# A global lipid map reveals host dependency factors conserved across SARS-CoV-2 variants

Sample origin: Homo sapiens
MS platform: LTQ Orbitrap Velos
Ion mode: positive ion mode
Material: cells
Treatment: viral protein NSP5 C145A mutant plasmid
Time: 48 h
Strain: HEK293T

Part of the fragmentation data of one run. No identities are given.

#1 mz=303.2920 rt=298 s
241.288=100  242.275=54  240.284=20

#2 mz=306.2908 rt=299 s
245.309=100  288.357=69  262.286=66  241.276=64
170.207=54  169.108=37  142.182=34  289.246=23
100.077=19  196.173=17  140.960=8  120.999=4

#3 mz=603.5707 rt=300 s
302.270=100  301.285=59  303.225=54  241.229=11
397.120=6  412.386=5

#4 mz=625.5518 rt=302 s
324.271=100  323.268=60  325.274=53  262.215=36
263.218=34  264.221=17  564.485=8  563.486=6

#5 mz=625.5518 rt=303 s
324.313=100  323.302=64  325.324=55  563.562=9
564.572=8  263.279=6

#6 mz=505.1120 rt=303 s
487.423=100  488.090=74  445.329=72  417.234=50
461.390=43  484.682=38  361.183=26  238.993=25
371.187=25  329.317=23  441.297=20  422.379=19
488.707=18  423.094=17  177.211=13  387.283=12
403.296=12  107.110=12

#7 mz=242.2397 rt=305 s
184.162=100  183.152=17  185.121=14  212.190=7

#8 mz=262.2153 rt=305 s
262.214=100  104.993=11  132.839=4  190.117=4
95.978=4  201.997=4

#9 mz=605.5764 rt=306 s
587.286=100  588.518=92  494.367=81  135.060=77
453.288=52  412.354=51  493.314=44  596.442=42
523.300=40  454.200=39  302.198=36  547.479=30
545.376=29  307.242=26  544.310=25  465.234=23
419.290=22  569.337=22

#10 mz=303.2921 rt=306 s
242.239=100  241.236=31  303.292=19  240.233=17

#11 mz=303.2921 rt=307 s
241.246=100  242.240=66  240.279=21

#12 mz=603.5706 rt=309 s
302.344=100  303.351=51  301.324=49  585.892=17
586.531=15  521.539=11  568.182=10  465.409=8
520.595=7  535.347=7  527.383=7  466.033=6
603.576=6  175.168=6  472.877=5  515.052=5
523.343=4  575.419=4

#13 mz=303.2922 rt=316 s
241.264=100  242.234=93  240.277=29

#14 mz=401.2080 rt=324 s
340.401=100  383.304=55  343.243=22  357.364=17
221.224=15  392.765=12  349.347=9  285.304=8
281.143=8  314.338=8  301.253=7  211.267=7
319.017=7  355.170=6  246.986=5  313.163=5
373.974=5  149.106=5

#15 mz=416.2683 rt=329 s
398.316=100  296.201=22  380.070=18  90.101=10
335.340=10  314.125=8  319.135=7  89.087=7
218.842=7  315.267=7  281.278=7  131.125=6
328.293=6  352.306=6  206.256=5  286.150=5
229.259=5  128.163=5

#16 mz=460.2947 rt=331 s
443.380=100  442.226=36  402.427=7  419.189=6
357.264=6  452.304=5  220.238=4  373.323=4

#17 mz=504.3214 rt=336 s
487.370=100  486.417=37  417.386=32  469.448=11
403.408=10  492.911=9  419.325=8  361.301=6
378.310=5  422.143=5  283.990=4

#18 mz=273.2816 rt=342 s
241.243=100  255.274=33  242.240=20  240.272=9
256.282=6

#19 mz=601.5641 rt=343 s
584.474=100  301.300=49  583.510=35  541.295=29
557.516=23  519.171=22  569.481=17  518.283=15
542.932=15  309.296=14  519.830=13  573.450=12
420.483=11  306.809=11  486.353=11  297.305=10
503.441=10  558.359=10

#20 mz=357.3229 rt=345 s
299.291=100  339.327=51  283.203=22  265.234=19
312.381=15  282.335=8  326.344=8  245.308=6
329.289=6  297.291=5  253.126=5  321.159=5
209.116=5  340.291=4  153.066=4

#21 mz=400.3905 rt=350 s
102.094=100  233.155=28  232.185=23  313.338=9
299.261=8  382.334=6  88.077=6  300.198=5
199.164=4  383.330=4

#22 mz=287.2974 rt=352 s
287.297=100  241.236=38  242.239=21  240.233=5

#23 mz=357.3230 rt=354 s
299.239=100  339.353=41  265.221=22  283.273=15
257.169=14  157.147=12  175.086=9  340.303=8
247.288=8  295.328=8  321.296=7  115.016=7
209.189=5  293.293=5

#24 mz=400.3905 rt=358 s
199.074=100  200.078=77  233.172=30  300.165=28
313.284=23  232.170=22  143.010=22  272.721=13
121.134=12  199.047=12  110.888=11

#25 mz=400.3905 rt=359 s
300.166=100  313.272=89  299.157=45  88.110=36
199.036=20  102.057=18  200.132=12  233.193=8
382.314=5

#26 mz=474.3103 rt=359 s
457.290=100  456.322=12  394.398=12  416.395=5
414.411=4

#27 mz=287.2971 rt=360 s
287.297=100  242.239=23  241.236=19  240.232=3

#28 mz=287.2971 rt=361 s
241.277=100  240.284=13  242.263=12

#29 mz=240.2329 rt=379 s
222.109=100  223.266=96  100.113=76  134.154=60
133.060=44  109.033=30  233.131=26  180.940=23
183.172=21  225.288=15  111.029=13  58.077=10
235.240=10  125.122=8  166.169=7  90.058=6

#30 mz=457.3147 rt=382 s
457.320=100  399.282=47  439.298=38  440.339=25
377.239=15  117.092=15  448.308=15  339.234=10
340.861=9  146.979=9  311.220=8  314.318=8
422.386=8  313.223=7  324.308=6  211.140=6
400.116=6  341.800=6

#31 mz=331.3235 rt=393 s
270.271=100  269.268=35  331.326=14  268.264=12

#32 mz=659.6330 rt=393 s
642.570=100  330.357=82  329.286=56  351.388=43
449.269=34  641.451=28  648.349=25  600.382=23
577.296=22  441.140=21  598.693=20  382.801=19
319.069=15  518.478=15  384.296=14  270.987=14
460.323=13  328.277=12

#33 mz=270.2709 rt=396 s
212.174=100  211.188=30  241.281=21  95.090=17
123.132=7  138.156=6  233.294=6  137.062=6
111.136=5

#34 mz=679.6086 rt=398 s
351.299=100  352.302=92  290.246=73  291.250=52
133.087=19  292.236=9  619.550=7  293.238=7
248.209=6  247.206=6  134.090=5  90.063=5

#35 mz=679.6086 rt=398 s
351.278=100  352.256=95  663.424=13  290.177=7
291.209=5

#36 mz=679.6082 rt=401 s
351.299=100  290.246=75  133.086=16  292.236=6
291.234=5

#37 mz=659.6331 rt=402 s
330.404=100  331.320=46  624.662=26  616.403=15
351.408=9  598.735=8  413.494=7  518.695=7
614.653=7  321.152=6  561.499=6  572.490=5
552.759=5  192.172=4  642.461=4

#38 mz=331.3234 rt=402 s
270.271=100  269.268=36  331.320=15  268.264=14
115.087=12  116.090=6  242.239=5

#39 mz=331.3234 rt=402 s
269.332=100  270.330=33  115.100=5

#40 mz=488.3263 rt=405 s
471.332=100  408.352=51  470.325=22  391.340=8
316.346=6  428.203=5  431.141=5  453.430=5
311.065=5  404.389=5  309.259=5

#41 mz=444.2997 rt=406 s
427.351=100  364.371=66  426.053=41  391.408=26
357.352=17  326.270=16  383.455=12  224.972=10
325.322=9  133.095=9  302.100=9  144.183=7
412.453=7  249.287=7  221.256=6  263.324=6
308.199=6  345.287=6

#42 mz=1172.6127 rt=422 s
777.416=100  1061.635=77  987.659=56  493.226=51
419.257=45  703.297=29  1021.201=20  1060.716=14
569.267=14  1079.157=13  1020.220=12  893.397=7
776.615=6  828.785=5  1150.556=5  1090.828=5
1154.689=5  1089.755=5

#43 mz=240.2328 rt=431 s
58.074=100  222.229=29  86.036=13  178.221=8
223.211=8  181.078=8  197.171=6  142.099=6
198.220=5  155.134=4  136.164=4  127.034=4

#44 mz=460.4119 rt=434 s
443.366=100  341.259=81  442.407=41  441.381=11
159.152=9  400.156=7

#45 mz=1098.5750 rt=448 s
703.365=100  987.490=100  569.335=16  419.324=14
853.514=7  812.865=5

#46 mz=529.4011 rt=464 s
184.073=100  511.434=48  512.435=44  185.044=16
513.393=4

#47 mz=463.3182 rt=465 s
427.244=100  323.994=41  407.956=29  410.726=29
204.155=26  409.283=25  435.657=24  128.168=24
338.801=24  112.089=24

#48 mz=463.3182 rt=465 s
427.408=100  445.372=76  446.170=58  383.367=41
428.409=15  405.415=11  402.465=9  375.653=8
403.340=7  335.230=7  390.470=7  381.187=6
239.255=5  293.243=5  419.295=5  358.309=5
340.384=5  435.349=5

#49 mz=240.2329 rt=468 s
150.177=100  181.223=59  164.201=44  223.268=39
196.059=37  136.106=34  100.105=34  134.083=29
169.165=25  183.202=23  155.178=21  115.058=21
94.930=20  206.225=13  232.155=12  205.049=9

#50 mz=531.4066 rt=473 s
184.074=100  104.107=43  185.077=26  105.110=11
512.393=11  531.401=8  186.078=6

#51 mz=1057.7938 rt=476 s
529.401=100  184.074=80  104.107=58  511.390=15

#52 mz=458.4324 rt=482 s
441.336=100  357.387=10

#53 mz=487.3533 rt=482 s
469.889=100  469.264=98  426.296=9

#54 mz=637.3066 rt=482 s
581.314=100  581.996=50  525.275=10

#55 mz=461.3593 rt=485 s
443.334=100  442.389=27  444.362=21  327.408=13
103.099=9  403.415=9  430.412=8  241.227=6
227.902=6  85.096=5  382.926=5  386.468=4
263.219=4  392.429=4  141.160=4

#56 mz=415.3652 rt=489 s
357.325=100  398.314=20  397.387=19  119.101=16

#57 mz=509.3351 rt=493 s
466.326=100  448.303=95  491.364=17

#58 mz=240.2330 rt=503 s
150.161=100  223.285=77  205.145=53  140.172=45
154.188=43  207.209=28  168.152=23  178.142=16
165.107=14  136.125=10  133.924=10  133.088=6
89.031=5

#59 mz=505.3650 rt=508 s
446.274=100  104.107=35  445.269=17  105.110=11
423.226=5

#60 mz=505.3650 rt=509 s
446.269=100  445.235=73  487.404=12  104.110=8
486.586=7  488.411=6  423.159=6
